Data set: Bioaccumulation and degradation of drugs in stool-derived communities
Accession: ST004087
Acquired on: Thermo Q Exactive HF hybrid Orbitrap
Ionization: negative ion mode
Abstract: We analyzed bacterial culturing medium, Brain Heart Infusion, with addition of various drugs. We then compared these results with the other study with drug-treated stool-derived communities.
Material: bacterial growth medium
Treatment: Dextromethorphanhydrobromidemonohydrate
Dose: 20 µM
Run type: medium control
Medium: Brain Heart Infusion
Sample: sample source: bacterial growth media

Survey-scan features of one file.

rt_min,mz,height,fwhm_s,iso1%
0.65,334.162,5.2e5,4,-
0.65,235.093,3.7e5,3,-
0.65,411.131,3.6e5,6,-
0.65,178.965,3.4e5,3,-
0.65,263.850,3.3e5,5,-
0.65,167.931,2.3e5,6,-
0.65,191.855,1.9e5,7,-
0.65,208.856,1.7e5,7,-
0.65,143.864,1.3e5,5,-
0.66,352.009,2.1e5,3,-
0.66,394.141,2.0e5,6,-
0.66,139.039,1.9e5,5,-
0.66,209.082,1.6e5,9,-
0.66,111.957,1.5e5,7,-
0.66,322.105,1.4e5,4,-
0.66,224.999,1.3e5,11,-
0.66,145.050,1.0e6,3,-
0.66,186.897,3.0e5,5,-
0.66,404.105,2.0e5,7,-
0.66,172.007,1.9e5,10,-
0.66,364.173,1.7e5,4,-
0.66,334.126,1.4e5,5,-
0.67,131.034,1.1e6,3,-
0.67,290.869,6.4e5,4,-
0.67,212.884,4.9e5,5,-
0.67,306.131,4.7e5,6,-
0.67,163.928,1.7e5,5,-
0.67,265.847,1.4e5,4,-
0.68,239.904,1.0e6,4,-
0.68,112.953,7.0e5,6,-
0.68,195.935,6.0e5,4,-
0.68,207.918,5.6e5,5,-
0.68,320.110,5.0e5,5,-
0.68,245.895,3.7e5,4,-
0.68,121.076,3.1e5,3,-
0.68,213.916,2.6e5,4,-
0.68,204.070,2.5e5,7,-
0.68,255.822,2.4e5,7,-
0.68,292.896,1.9e5,5,-
0.68,231.943,1.6e5,4,-
0.68,249.922,1.5e5,6,-
0.68,266.051,1.5e5,5,-
0.68,124.040,1.3e6,5,7
0.68,248.922,1.2e6,6,-
0.68,114.055,9.7e5,9,-
0.68,168.886,8.2e5,5,-
0.68,264.088,6.2e5,5,14
0.68,102.985,6.0e5,5,-
0.68,224.909,5.2e5,5,-
0.68,366.152,4.3e5,7,-
0.68,240.902,2.8e5,5,-
0.68,141.055,2.5e5,3,-
0.68,278.068,1.9e5,6,-
0.68,63.992,1.9e5,7,-
0.68,368.219,1.5e5,12,-
0.68,129.975,1.5e5,6,-
0.68,216.124,1.5e5,11,-
0.68,308.966,1.5e5,4,-
0.68,110.935,1.4e5,6,-
0.68,149.912,1.3e5,5,-
0.68,140.017,1.3e5,9,-
0.68,431.215,1.3e5,5,-
0.69,195.906,1.4e6,5,-
0.69,232.028,4.2e5,5,-
0.69,272.093,3.2e5,9,30
0.69,122.893,3.1e5,5,-
0.69,195.953,2.6e5,5,-
0.69,103.919,2.6e5,5,-
0.69,368.146,1.8e5,5,-
0.69,362.157,1.7e5,6,-
0.69,60.475,1.3e5,5,-
0.69,60.474,1.3e5,5,-
0.69,412.135,1.3e5,5,-
0.70,239.067,1.3e6,3,11
0.70,149.027,8.9e5,7,-
0.70,337.993,4.1e5,4,-
0.70,153.019,3.3e5,3,-
0.70,349.115,3.0e5,5,-
0.70,162.939,2.7e5,6,-
0.70,184.007,1.8e5,9,-
0.70,253.046,1.3e5,4,-
0.70,221.078,4.3e5,4,-
0.70,388.136,2.7e5,5,-
0.70,170.884,2.6e5,5,-
0.70,126.055,2.2e5,6,-
0.70,257.819,1.9e5,7,-
0.70,272.076,1.8e5,5,-
0.70,351.918,1.7e5,4,-
0.70,316.102,1.3e5,8,-
0.71,111.008,1.8e5,4,-
0.71,360.141,1.3e5,5,-
0.72,265.104,8.9e5,5,-
0.72,375.189,7.6e5,6,17
0.72,190.050,5.4e5,8,-
0.72,168.041,4.6e5,3,-
0.72,269.078,3.0e5,5,-
0.72,405.199,3.0e5,5,-
0.72,171.946,2.7e5,3,-
0.72,102.055,2.7e5,2,-
0.72,100.076,1.9e5,2,-
0.72,243.060,1.9e5,5,-
0.72,352.118,1.8e5,7,-
0.72,385.993,1.8e5,5,-
0.72,343.126,1.8e5,4,-
0.72,448.184,1.4e5,5,-
0.73,90.027,1.0e6,3,-
0.73,188.949,1.0e6,3,-
0.73,128.017,8.1e5,4,-
0.73,175.061,6.7e5,8,-
0.73,157.011,5.2e5,3,-
0.73,186.045,4.7e5,2,-
0.73,144.959,2.7e5,3,-
0.73,227.140,2.6e5,7,-
0.73,179.001,2.4e5,6,-
0.73,280.130,2.3e5,5,-
0.73,255.062,2.1e5,5,-
0.73,290.009,2.1e5,5,-
0.73,197.093,1.9e5,7,-
0.73,299.088,1.8e5,5,-
0.73,91.028,1.8e5,3,-
0.73,306.094,1.8e5,5,-
0.73,349.902,1.8e5,2,-
0.73,256.065,1.7e5,6,-
0.73,232.975,1.7e5,2,-
0.73,226.070,1.6e5,8,-
0.73,417.199,1.6e5,5,-
0.73,174.001,1.4e5,2,-
0.73,233.947,1.4e5,2,-
0.73,68.995,1.4e6,9,-
0.73,216.056,6.4e5,3,-
0.73,125.035,5.3e5,5,-
0.73,292.115,3.8e5,3,-
0.73,332.125,3.4e5,5,-
0.73,320.074,3.3e5,3,-
0.73,286.120,2.6e5,6,-
0.73,190.017,2.5e5,6,-
0.73,254.013,1.7e5,3,-
0.73,363.028,1.5e5,5,-
0.74,218.013,1.2e6,3,-
0.74,527.251,5.5e5,4,28
0.74,209.066,4.4e5,3,-
0.74,184.097,4.3e5,4,-
0.74,209.004,3.3e5,18,-
0.74,112.040,3.2e5,3,-
0.74,223.020,3.0e5,4,-
0.74,289.012,1.8e5,20,-
0.74,103.020,1.5e5,5,-
0.74,242.093,1.4e5,6,-
0.74,231.068,1.3e5,4,-
0.74,205.029,1.3e5,4,-
0.75,250.072,7.7e5,5,12
0.75,175.097,5.4e5,3,-
0.75,268.060,3.3e5,3,-
0.75,127.000,2.8e5,8,-
0.75,246.078,2.7e5,8,-
0.75,159.007,2.5e5,10,-
0.75,277.184,2.4e5,8,-
0.75,385.188,2.0e5,4,-
0.75,170.045,1.8e5,10,-
0.75,305.216,1.6e5,4,-
0.75,297.145,1.4e5,9,-
0.75,157.008,1.4e5,3,-
0.75,365.024,1.4e5,4,-
0.75,249.019,1.3e5,9,-
0.75,289.121,1.3e5,8,-
0.75,94.994,1.2e6,6,-
0.75,290.034,4.5e5,4,-
0.75,155.011,4.1e5,3,-
0.75,291.200,2.9e5,4,-
0.75,342.172,2.8e5,3,-
0.75,152.035,2.7e5,7,-
0.75,249.098,2.2e5,3,-
0.75,289.141,1.7e5,5,-
0.75,83.013,1.6e5,3,-
0.75,317.078,1.5e5,5,-
0.76,246.067,7.0e5,3,-
0.76,71.013,5.9e5,3,-
0.76,303.125,4.1e5,3,-
0.76,91.054,2.2e5,5,-
0.77,119.034,1.5e6,4,-
0.77,250.108,8.9e5,5,14
0.77,245.093,6.1e5,4,21
0.77,411.103,4.1e5,3,-
0.77,147.026,3.7e5,5,-
0.77,386.198,1.9e5,3,-
0.77,145.031,1.7e5,4,-
0.77,113.008,1.7e5,5,-
0.77,87.044,7.7e5,3,-
0.77,216.930,3.9e5,3,-
0.77,243.099,3.6e5,9,-
0.77,303.083,3.0e5,5,-
0.77,230.960,2.0e5,2,-
0.77,434.198,1.7e5,3,-
0.77,129.030,1.7e5,5,-
0.77,348.169,1.6e5,3,-
0.78,253.002,1.3e6,3,-
0.78,180.066,1.2e6,22,14
0.78,173.056,2.8e5,2,-
0.79,153.041,6.2e5,4,-
0.79,251.070,5.9e5,6,-
0.79,208.061,3.7e5,5,-
0.79,358.168,2.7e5,3,-
0.79,195.077,2.5e5,5,-
0.79,237.040,2.4e5,3,-
0.79,154.050,2.1e5,7,-
0.79,315.156,1.5e5,6,-
0.79,100.003,1.5e5,6,-
0.80,376.156,1.0e6,3,18
0.80,219.059,6.3e5,4,12
0.80,255.135,5.9e5,5,-
0.80,201.088,5.8e5,5,-
0.80,467.097,3.9e5,3,-
0.80,496.283,3.4e5,4,-
0.80,325.140,3.3e5,5,-
0.80,366.166,3.0e5,4,-
0.80,297.075,2.7e5,4,-
0.80,317.125,2.7e5,4,-
0.80,165.019,2.6e5,5,-
0.80,214.072,1.9e5,7,-
0.80,193.053,1.5e5,6,-
0.80,244.028,1.4e5,6,-
0.80,209.093,1.3e5,4,-
0.80,84.950,1.4e6,9,-
0.80,389.154,7.9e5,4,-
0.80,232.119,5.4e5,3,-
0.80,362.141,4.2e5,2,-
0.80,227.089,2.9e5,4,-
0.80,509.209,2.8e5,3,-
0.80,229.083,2.3e5,5,-
0.80,182.388,2.0e5,4,-
0.80,285.182,1.9e5,4,-
0.80,281.114,1.8e5,8,-
0.80,246.044,1.5e5,8,-
0.81,196.061,1.5e6,4,9
0.81,309.101,1.4e6,3,15
0.81,301.140,1.1e6,5,14
0.81,329.013,6.2e5,6,-
0.81,197.056,4.6e5,2,-
0.81,233.012,4.0e5,4,-
0.81,324.010,3.5e5,5,-
0.81,184.080,3.4e5,4,-
0.81,156.030,3.3e5,3,-
0.81,394.198,2.9e5,4,-
0.81,157.050,2.7e5,3,-
0.81,370.016,2.4e5,5,-
0.81,439.256,2.3e5,5,-
0.81,183.780,2.2e5,5,-
0.81,491.251,2.2e5,6,-
0.81,132.867,2.2e5,8,-
0.81,179.118,1.8e5,2,-
0.81,228.087,1.8e5,9,-
0.81,134.060,1.7e5,3,-
0.81,345.135,1.5e5,4,-
0.82,216.087,1.3e6,8,13
0.82,480.172,1.1e6,3,27
0.82,374.144,1.0e6,4,24
0.82,331.156,8.8e5,3,-
0.82,243.135,8.3e5,5,-
0.82,295.110,5.3e5,3,-
0.82,328.157,5.2e5,3,-
0.82,138.055,4.3e5,11,-
0.82,182.028,3.9e5,8,-
0.82,257.078,3.6e5,4,-
0.82,283.007,3.5e5,5,-
0.82,266.115,3.4e5,2,-
0.82,189.040,3.3e5,5,-
0.82,184.078,2.9e5,4,-
0.82,232.028,2.8e5,3,-
0.82,273.146,2.6e5,4,-
0.82,413.209,2.5e5,3,-
0.82,420.182,2.4e5,3,-
0.82,196.097,2.3e5,5,-
0.82,323.014,2.1e5,28,-
0.82,179.034,2.1e5,6,-
0.82,240.088,2.1e5,6,-
0.82,372.182,2.0e5,2,-
0.82,260.078,2.0e5,6,-
0.82,169.017,2.0e5,5,-
0.82,427.225,1.9e5,4,-
0.82,187.061,1.8e5,7,-
0.82,237.979,1.7e5,4,-
0.82,230.123,1.6e5,6,-
0.82,271.039,1.6e5,5,-
0.82,311.125,1.5e5,3,-
0.82,272.114,1.4e5,5,-
0.82,154.087,1.4e5,5,-
0.82,252.037,1.4e5,5,-
0.82,184.130,1.3e5,5,-
0.82,151.006,8.3e5,5,-
0.82,283.130,7.6e5,7,-
0.82,332.059,6.9e5,5,-
0.82,194.045,5.3e5,5,-
0.82,248.060,4.8e5,5,-
0.82,410.210,3.9e5,3,-
0.82,211.008,3.7e5,5,-
0.82,148.043,3.5e5,10,-
0.82,424.225,3.2e5,2,-
0.82,269.151,3.1e5,7,-
0.82,217.065,2.6e5,5,-
0.82,171.029,2.2e5,6,-
0.82,80.964,2.1e5,5,-
0.82,316.119,2.0e5,5,-
0.82,239.104,2.0e5,5,-
0.82,282.019,2.0e5,3,-
0.82,359.078,1.7e5,5,-
0.82,446.292,1.6e5,5,-
0.82,72.775,1.6e5,3,-
0.82,292.094,1.5e5,2,-
0.82,172.991,1.4e5,4,-
0.82,285.146,1.3e5,10,-
0.82,154.998,1.3e5,2,-
0.83,342.203,1.2e6,5,21
0.83,425.209,6.2e5,4,34
0.83,112.016,5.9e5,4,-
0.83,357.167,4.9e5,5,-
0.83,262.096,3.5e5,6,-
0.83,246.991,3.3e5,3,-
0.83,256.950,2.7e5,3,-
0.83,276.055,2.6e5,9,-
0.83,334.056,2.6e5,5,-
0.83,315.922,2.5e5,5,-
0.83,218.997,2.2e5,3,-
0.83,179.038,2.0e5,4,-
0.83,340.188,2.0e5,4,-
0.83,215.053,2.0e5,2,-
0.83,72.774,1.9e5,4,-
0.83,274.130,1.8e5,9,-
0.83,391.024,1.6e5,2,-
0.83,447.192,1.6e5,2,-
0.83,154.033,1.6e5,4,-
0.83,156.996,1.5e5,7,-
0.83,248.093,1.4e5,2,-
0.83,356.219,1.3e5,6,-
0.83,172.065,1.3e5,6,-
0.84,229.119,1.4e6,5,-
0.84,231.077,1.0e6,5,17
0.84,389.052,5.6e5,6,-
0.84,145.050,5.0e5,5,-
0.84,200.056,5.0e5,2,-
0.84,173.062,4.3e5,5,-
0.84,303.099,3.1e5,5,-
0.84,102.019,3.0e5,6,-
0.84,247.109,2.7e5,3,-
0.84,456.195,2.6e5,2,-
0.84,290.107,2.5e5,4,-
0.84,226.018,2.4e5,8,-
0.84,321.110,1.8e5,5,-
0.84,444.156,1.6e5,2,-
0.84,242.067,1.4e5,7,-
0.84,155.001,1.4e5,6,-
0.84,213.088,1.3e5,17,-
0.84,115.039,1.4e6,7,9
0.84,194.996,7.1e5,7,-
0.84,254.067,6.5e5,3,-
0.84,425.173,6.4e5,3,-
0.84,253.083,5.9e5,4,-
0.84,257.067,5.5e5,6,-
0.84,276.112,4.7e5,9,-
0.84,142.050,3.7e5,11,-
0.84,279.057,3.2e5,6,-
0.84,298.177,2.8e5,5,-
0.84,304.047,2.3e5,4,-
0.84,149.024,1.9e5,5,-
0.84,297.109,1.9e5,6,-
0.84,432.145,1.8e5,3,-
0.84,263.035,1.8e5,5,-
0.84,308.081,1.7e5,6,-
0.84,391.184,1.7e5,6,-
0.84,286.177,1.7e5,5,-
0.84,239.997,1.7e5,7,-
0.84,397.119,1.7e5,2,-
0.84,160.935,1.6e5,6,-
0.84,284.133,1.6e5,5,-
0.84,412.082,1.5e5,2,-
0.84,117.928,1.4e5,6,-
0.84,432.181,1.4e5,5,-
0.85,136.991,1.3e6,2,-
0.85,325.119,1.2e6,6,21
0.85,117.018,9.9e5,3,-
0.85,215.067,3.1e5,3,-
0.85,135.010,2.6e5,4,-
0.85,143.045,2.1e5,5,-
0.85,119.036,2.0e5,4,-
0.85,487.144,1.9e5,2,-
0.85,417.200,1.5e5,6,-
0.85,112.040,1.3e5,5,-
0.86,182.045,5.3e5,7,-
0.86,129.019,4.6e5,3,-
0.86,288.109,3.6e5,5,-
0.86,304.079,3.2e5,6,-
0.86,199.072,2.8e5,6,-
0.86,173.926,2.1e5,6,-
0.86,237.088,2.0e5,3,-
0.86,85.029,1.7e5,6,-
0.86,134.046,9.1e5,5,-
0.86,272.125,8.4e5,5,-
0.86,277.060,7.4e5,6,16
0.86,114.019,7.2e5,5,-
0.86,296.082,4.2e5,4,-
0.86,243.081,3.1e5,3,-
